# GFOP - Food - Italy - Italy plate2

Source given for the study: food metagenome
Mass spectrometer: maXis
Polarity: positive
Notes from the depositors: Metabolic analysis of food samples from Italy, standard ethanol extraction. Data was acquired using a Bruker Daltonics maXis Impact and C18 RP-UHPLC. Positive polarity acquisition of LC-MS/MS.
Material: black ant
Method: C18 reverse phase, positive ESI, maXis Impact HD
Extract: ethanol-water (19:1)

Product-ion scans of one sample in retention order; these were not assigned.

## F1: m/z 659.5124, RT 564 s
(518.494,100), (206.192,95), (519.498,41), (224.203,28), (500.486,19),
(207.192,9), (234.220,9), (220.210,9), (520.503,8), (501.488,6),
(225.207,4), (189.162,4), (235.222,3), (502.460,3), (142.026,3),
(252.237,3)

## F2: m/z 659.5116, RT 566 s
(206.191,100), (518.494,84), (519.497,28), (224.201,23), (500.486,19),
(207.193,15), (501.485,10), (520.498,6), (225.207,5), (127.111,5),
(184.070,4)

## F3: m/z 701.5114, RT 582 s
(575.504,100), (576.507,41), (184.075,17), (313.273,17), (573.489,12),
(561.491,11), (183.043,9), (263.241,9), (577.509,8), (600.508,7),
(337.280,7), (574.490,6), (603.533,6), (601.520,6), (109.102,5),
(137.132,5), (335.259,4), (95.086,4)

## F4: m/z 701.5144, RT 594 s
(184.074,100), (575.503,37), (576.507,18), (185.076,7), (183.042,4),
(577.514,4)

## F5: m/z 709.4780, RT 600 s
(148.999,100), (707.168,93), (709.478,75), (583.468,62), (561.486,32),
(584.474,24), (467.255,20), (184.076,19), (562.488,12), (585.474,8),
(563.487,7), (707.492,7), (263.240,6), (429.238,6), (599.495,5),
(706.515,5)

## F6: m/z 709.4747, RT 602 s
(148.998,100), (707.168,85), (709.476,60), (583.470,41), (561.492,37),
(584.468,17), (562.494,11), (184.076,10), (467.253,10), (563.502,10),
(167.008,7), (95.087,6), (587.511,6), (585.466,6), (359.071,5),
(234.225,5), (263.236,5), (429.242,5)

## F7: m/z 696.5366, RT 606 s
(575.504,100), (184.074,58), (206.192,30), (599.504,21), (313.273,11),
(573.490,10), (263.238,9), (207.195,8), (597.478,8), (516.480,7),
(576.501,7), (239.240,6), (95.086,5), (601.511,5), (337.271,5),
(121.101,5), (600.503,5), (693.516,4)

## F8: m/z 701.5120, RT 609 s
(575.504,100), (184.074,58), (576.508,38), (577.509,8), (263.239,7),
(183.043,7), (313.274,7), (239.237,5), (109.103,5), (337.275,5),
(185.078,4), (95.087,4)

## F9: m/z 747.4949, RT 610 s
(148.999,100), (577.520,99), (747.492,85), (621.485,75), (745.481,57),
(575.501,49), (578.524,40), (195.005,35), (599.500,30), (184.074,28),
(561.490,25), (622.485,25), (603.531,24), (600.504,18), (576.507,17),
(604.536,16), (467.252,13), (551.508,12)

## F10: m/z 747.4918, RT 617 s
(577.519,100), (747.491,97), (148.998,80), (621.484,79), (745.479,73),
(195.003,40), (622.486,35), (578.522,34), (599.506,30), (575.501,25),
(561.486,23), (467.252,22), (603.529,21), (576.508,19), (600.510,17),
(604.534,16), (184.076,15), (239.237,12)

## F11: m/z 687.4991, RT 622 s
(561.489,100), (562.492,35), (234.221,16), (183.043,11), (546.527,10),
(563.494,9), (225.223,8), (685.432,7), (184.075,6), (547.528,6),
(299.260,6), (263.235,5), (337.274,4), (591.518,4), (207.210,4),
(206.192,4), (95.087,4), (123.111,4)

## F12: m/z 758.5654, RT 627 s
(184.074,100), (575.504,41), (576.508,12), (758.560,10), (185.078,7)

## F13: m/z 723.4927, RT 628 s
(148.998,100), (723.492,77), (597.486,60), (575.502,32), (599.502,29),
(598.489,23), (576.507,14), (467.254,11), (600.505,10), (263.235,6),
(615.499,5), (337.273,4), (95.087,4), (577.509,4), (167.008,4),
(443.253,3), (601.516,3)

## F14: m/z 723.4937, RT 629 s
(148.998,100), (723.494,74), (597.486,63), (575.505,35), (599.500,24),
(598.487,23), (576.505,14), (600.505,9), (467.253,8), (95.088,6),
(167.008,6), (263.237,6), (443.257,4), (109.103,4), (123.117,4),
(577.508,4), (337.275,3), (150.001,3)

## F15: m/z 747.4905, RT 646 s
(745.477,100), (747.492,53), (148.998,51), (621.487,30), (577.522,20),
(622.490,19), (467.254,16), (599.503,12), (623.501,11), (578.528,10),
(489.233,10), (301.208,9), (561.483,9), (601.518,8), (109.103,7),
(619.478,6), (620.475,6), (575.502,5)

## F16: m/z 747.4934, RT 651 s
(745.477,100), (747.489,55), (148.998,50), (621.486,41), (577.519,26),
(599.501,18), (467.256,17), (622.488,14), (195.004,13), (489.233,11),
(578.523,9), (575.504,8), (325.212,8), (623.492,7), (468.249,7),
(619.475,7), (601.514,6), (561.496,6)

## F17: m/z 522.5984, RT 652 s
(522.596,100), (206.190,12), (207.197,7), (381.326,4), (270.318,4),
(208.210,3)

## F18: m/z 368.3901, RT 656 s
(368.391,100), (368.425,42)

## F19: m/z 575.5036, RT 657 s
(575.502,100), (95.089,20), (109.101,18), (123.119,14), (97.103,12),
(573.472,9), (81.071,8), (263.239,8), (121.103,8), (573.409,8),
(85.105,7), (239.239,7), (245.224,6), (149.132,6), (137.132,6),
(157.101,6), (106.075,6), (133.099,6)

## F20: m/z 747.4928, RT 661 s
(148.998,100), (745.477,82), (747.492,65), (621.486,61), (622.487,33),
(599.508,20), (577.523,17), (623.495,14), (600.508,14), (601.517,13),
(467.252,11), (489.234,11), (167.009,10), (624.502,10), (561.493,10),
(619.471,7), (170.978,7), (325.212,7)

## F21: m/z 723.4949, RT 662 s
(148.998,100), (723.493,93), (597.485,74), (575.504,39), (598.490,34),
(599.501,31), (576.506,16), (467.252,11), (600.507,7), (263.238,7),
(601.514,6), (443.253,5), (577.511,5), (337.274,4), (615.496,4),
(167.009,4), (123.117,4), (461.262,3)

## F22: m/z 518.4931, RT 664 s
(206.191,100), (234.222,26), (207.194,15), (236.201,4), (235.226,4),
(224.199,4), (208.205,4), (194.191,4)

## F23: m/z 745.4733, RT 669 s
(745.476,100), (149.000,39), (621.486,22), (467.255,19), (599.499,12),
(601.521,8), (600.506,7), (489.235,7), (301.213,5), (575.507,5),
(263.241,5), (623.500,5), (622.491,5), (577.519,5), (325.217,5),
(468.262,4), (170.979,4), (167.007,3)

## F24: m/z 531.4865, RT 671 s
(531.486,100), (206.192,15), (160.074,3), (177.101,2), (529.461,1)

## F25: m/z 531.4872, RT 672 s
(531.486,100), (206.192,9), (318.790,5)

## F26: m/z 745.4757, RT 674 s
(745.476,100), (148.998,24), (621.488,17), (467.253,13), (301.211,10),
(599.506,10), (489.235,9), (325.213,8), (465.236,6), (600.509,6),
(622.493,6), (601.523,5), (170.980,5), (263.237,5), (468.262,4),
(443.256,4), (490.242,4), (485.259,4)

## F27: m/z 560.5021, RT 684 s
(560.501,100), (557.449,5), (558.446,5), (558.506,4)

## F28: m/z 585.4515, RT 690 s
(585.452,100), (274.176,12), (301.215,7), (558.014,6), (529.381,6),
(582.578,6), (583.471,5), (298.307,5), (275.182,3), (311.296,3),
(302.210,3), (583.581,3)

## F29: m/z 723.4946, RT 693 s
(148.998,100), (723.493,71), (597.484,54), (575.504,34), (598.490,23),
(576.508,13), (467.253,12), (599.497,6), (615.497,4), (685.437,4),
(577.512,4), (443.253,4), (468.257,4), (167.010,3), (239.240,3)

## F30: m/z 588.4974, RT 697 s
(588.497,100), (276.198,2), (586.519,1)

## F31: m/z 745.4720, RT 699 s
(745.476,100), (148.998,21), (489.236,14), (467.258,11), (599.509,8),
(621.484,7), (301.213,6), (623.499,6), (622.494,5), (468.263,5),
(601.519,5), (325.214,5), (170.979,5), (600.510,4), (490.233,3),
(443.258,3), (465.244,3), (602.536,2)

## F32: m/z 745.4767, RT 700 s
(745.476,100), (148.998,17), (467.254,15), (621.488,11), (489.231,11),
(301.213,7), (599.503,7), (170.980,5), (465.239,5), (623.506,4),
(325.214,4), (468.255,4), (600.507,3), (622.480,3), (601.508,3),
(490.240,3), (302.221,3), (443.256,2)

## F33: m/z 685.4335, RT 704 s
(685.436,100), (683.521,2)

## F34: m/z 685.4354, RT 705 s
(685.436,100), (683.520,1)

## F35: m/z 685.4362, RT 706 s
(685.436,100)

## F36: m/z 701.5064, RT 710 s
(575.506,100), (576.509,39), (313.274,13), (657.528,11), (641.511,10),
(421.273,10), (109.103,9), (577.515,9), (263.238,9), (183.044,7),
(239.239,7), (95.088,7), (658.528,6), (642.519,6), (375.268,6),
(337.276,5), (699.577,5), (80.948,4)

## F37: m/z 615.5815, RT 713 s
(615.579,100), (612.522,1)

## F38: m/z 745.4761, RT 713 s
(745.475,100), (467.255,11), (301.212,7), (489.234,7), (149.000,6),
(621.484,6), (325.204,5), (599.503,4), (443.256,4), (490.244,4),
(465.240,4), (170.980,3), (601.525,3), (622.492,3), (623.499,3),
(468.260,3), (589.476,2), (302.217,2)

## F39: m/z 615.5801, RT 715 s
(615.581,100), (302.210,1)

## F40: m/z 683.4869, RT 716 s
(615.496,100), (616.500,45), (614.510,12), (617.505,5), (607.385,3)

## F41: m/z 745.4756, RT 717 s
(745.475,100), (148.998,20), (615.503,15), (467.255,14), (489.233,11),
(301.215,9), (621.480,9), (599.495,8), (616.502,7), (325.215,7),
(468.262,6), (601.515,6), (623.508,4), (443.254,4)

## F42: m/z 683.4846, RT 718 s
(615.497,100), (616.501,41), (617.498,8), (90.977,3)

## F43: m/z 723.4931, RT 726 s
(148.998,100), (723.494,78), (597.484,46), (575.503,30), (598.487,23),
(685.440,15), (467.256,14), (576.506,11), (599.495,6), (686.437,6),
(167.010,5), (468.259,5), (263.243,4), (95.085,4), (239.238,4),
(577.519,4), (443.256,3), (461.267,3)

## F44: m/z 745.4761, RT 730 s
(745.475,100), (148.999,12), (301.211,10), (489.237,10), (467.258,9),
(621.487,7), (325.217,5), (465.230,4), (599.503,3), (443.257,3),
(409.217,3), (622.488,3), (170.981,3), (490.244,2), (468.262,2),
(469.266,2), (743.583,2)

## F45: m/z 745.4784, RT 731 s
(745.475,100), (148.998,14), (467.253,11), (489.238,9), (301.215,8),
(621.483,6), (325.212,6), (170.980,5), (465.234,4), (490.243,3),
(443.255,3), (468.262,3), (601.513,3), (599.503,3), (623.490,3),
(466.234,2), (302.209,2), (622.500,2)

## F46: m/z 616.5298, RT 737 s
(616.526,100), (276.194,4), (475.996,3)

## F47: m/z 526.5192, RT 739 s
(283.262,100), (526.519,85), (270.280,81), (284.270,25), (523.600,17),
(271.284,12), (288.292,11), (524.601,5), (88.076,4), (289.293,3)

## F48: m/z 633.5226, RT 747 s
(633.523,100), (351.267,26), (352.275,3), (631.496,3), (353.280,2)

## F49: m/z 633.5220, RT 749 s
(633.522,100), (351.268,31), (352.269,8), (631.488,6), (630.566,2),
(328.956,2), (353.273,2)

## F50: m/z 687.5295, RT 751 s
(685.437,100), (617.512,92), (641.526,68), (687.536,44), (407.293,38),
(642.532,36), (618.518,30), (303.227,13), (408.296,12), (619.514,8),
(361.289,8), (643.533,8), (90.977,6)

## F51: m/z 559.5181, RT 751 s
(559.517,100), (559.392,5)

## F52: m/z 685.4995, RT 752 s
(617.512,100), (618.516,37), (641.530,16), (407.294,11), (619.513,7),
(90.979,6), (642.535,4), (614.549,4), (303.232,3)

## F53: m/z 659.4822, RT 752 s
(591.497,100), (592.502,44), (593.500,12), (657.506,11), (90.976,5)

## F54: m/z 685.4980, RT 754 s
(617.511,100), (618.514,37), (619.514,11), (682.563,4), (683.521,4)

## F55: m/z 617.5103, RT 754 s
(617.513,100), (540.015,13), (615.577,9), (615.544,7), (614.549,7),
(477.988,6), (558.016,5)

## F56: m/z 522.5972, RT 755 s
(283.263,100), (270.280,84), (522.597,66), (288.290,12), (284.268,9),
(271.290,7), (88.077,6)

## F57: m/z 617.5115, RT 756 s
(617.508,100), (540.004,31), (477.985,10), (455.982,9), (475.996,8),
(558.025,7), (393.973,7), (614.551,6)

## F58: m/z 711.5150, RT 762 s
(643.529,100), (644.532,40), (645.533,10), (90.978,4)

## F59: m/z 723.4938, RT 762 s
(148.999,100), (723.494,85), (597.486,68), (575.503,29), (598.490,28),
(576.506,19), (685.438,15), (467.255,12), (167.009,5), (461.268,5),
(263.240,5), (615.493,4), (686.446,4), (577.505,4), (239.238,4),
(468.254,3)

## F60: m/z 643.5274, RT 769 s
(643.528,100), (339.292,8), (362.278,3)

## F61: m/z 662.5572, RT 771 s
(379.298,100), (662.556,66), (380.302,38), (305.241,8), (659.535,6),
(381.306,5)

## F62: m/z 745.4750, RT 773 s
(745.477,100), (148.997,20), (621.489,11), (467.256,10), (301.211,9),
(599.503,5), (622.487,5), (468.262,5), (623.512,4), (325.215,4),
(489.236,4), (465.235,3), (743.568,3), (600.507,3)

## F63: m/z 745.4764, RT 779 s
(745.477,100), (148.997,17), (489.236,11), (621.483,11), (467.258,10),
(301.212,9), (599.503,8), (170.978,5), (465.245,5), (600.514,4),
(622.486,4), (468.255,4), (443.259,4), (623.507,4), (325.221,3),
(601.510,3), (409.201,3), (326.215,3)

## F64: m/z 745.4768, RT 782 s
(745.475,100), (621.480,13), (301.212,12), (148.997,9), (599.507,8),
(489.230,7), (467.246,6), (600.502,5), (325.210,5), (468.259,5),
(170.980,4), (622.489,4), (623.493,4), (443.245,3), (601.513,3),
(485.266,3)

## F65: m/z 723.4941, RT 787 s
(148.998,100), (723.494,71), (597.486,58), (575.505,34), (598.491,30),
(576.507,14), (467.254,11), (599.496,9), (443.256,6), (615.500,4),
(600.507,4), (150.003,4), (263.237,4), (577.520,4), (461.264,4),
(167.008,3), (239.238,3)
